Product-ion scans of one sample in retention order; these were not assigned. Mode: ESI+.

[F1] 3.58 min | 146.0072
72.939 12
86.005 11
86.995 30
90.943 22
95.009 100
95.997 30
104.014 73
106.926 10
108.962 15
134.919 17

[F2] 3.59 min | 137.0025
76.998 24
77.988 13
86.004 16
86.993 46
95.009 100
95.999 47
97.006 7
104.013 36
107.988 7
116.007 22

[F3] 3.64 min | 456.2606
157.104 43
185.133 40
187.146 38
213.167 38
245.152 38
261.185 100
263.164 44
273.184 52
319.192 69
337.203 72

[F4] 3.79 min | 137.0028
77.987 22
79.017 12
86.005 39
86.992 99
87.998 10
95.009 100
95.999 88
96.997 9
104.014 83
116.006 10

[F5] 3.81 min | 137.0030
77.988 30
86.001 25
86.993 67
87.996 12
95.009 100
95.998 42
97.003 10
104.014 47
116.009 22
120.966 9

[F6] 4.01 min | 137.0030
77.987 20
80.008 8
86.002 12
86.992 100
95.009 95
95.983 12
96.000 58
104.014 43
105.012 12
107.993 7

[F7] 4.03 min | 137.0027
76.999 15
77.977 19
86.992 100
95.010 92
95.909 15
96.000 86
99.011 28
104.012 45
116.006 57
117.008 16

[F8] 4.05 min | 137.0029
76.995 9
77.988 34
86.003 24
86.993 53
95.009 100
95.971 9
96.001 85
104.017 21
116.016 9
118.947 8

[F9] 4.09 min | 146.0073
77.000 15
77.988 58
86.004 73
86.994 53
87.928 32
88.963 51
90.949 25
95.008 100
95.997 23
104.018 87

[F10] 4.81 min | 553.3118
251.049 82
252.051 10
307.110 51
308.115 12
363.174 100
364.177 15
419.237 65
420.239 15
475.303 23
476.302 6

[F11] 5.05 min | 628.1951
73.046 23
91.057 33
167.057 20
223.065 49
225.044 100
285.010 60
299.063 98
355.071 92
356.071 27
371.102 51

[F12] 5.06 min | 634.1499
202.094 2
220.060 2
227.072 2
229.042 2
299.068 2
302.057 2
342.909 2
357.075 3
359.075 2
634.152 100

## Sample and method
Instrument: Maxis II HD Bruker q-TOF
Sample: run type: standard
Title: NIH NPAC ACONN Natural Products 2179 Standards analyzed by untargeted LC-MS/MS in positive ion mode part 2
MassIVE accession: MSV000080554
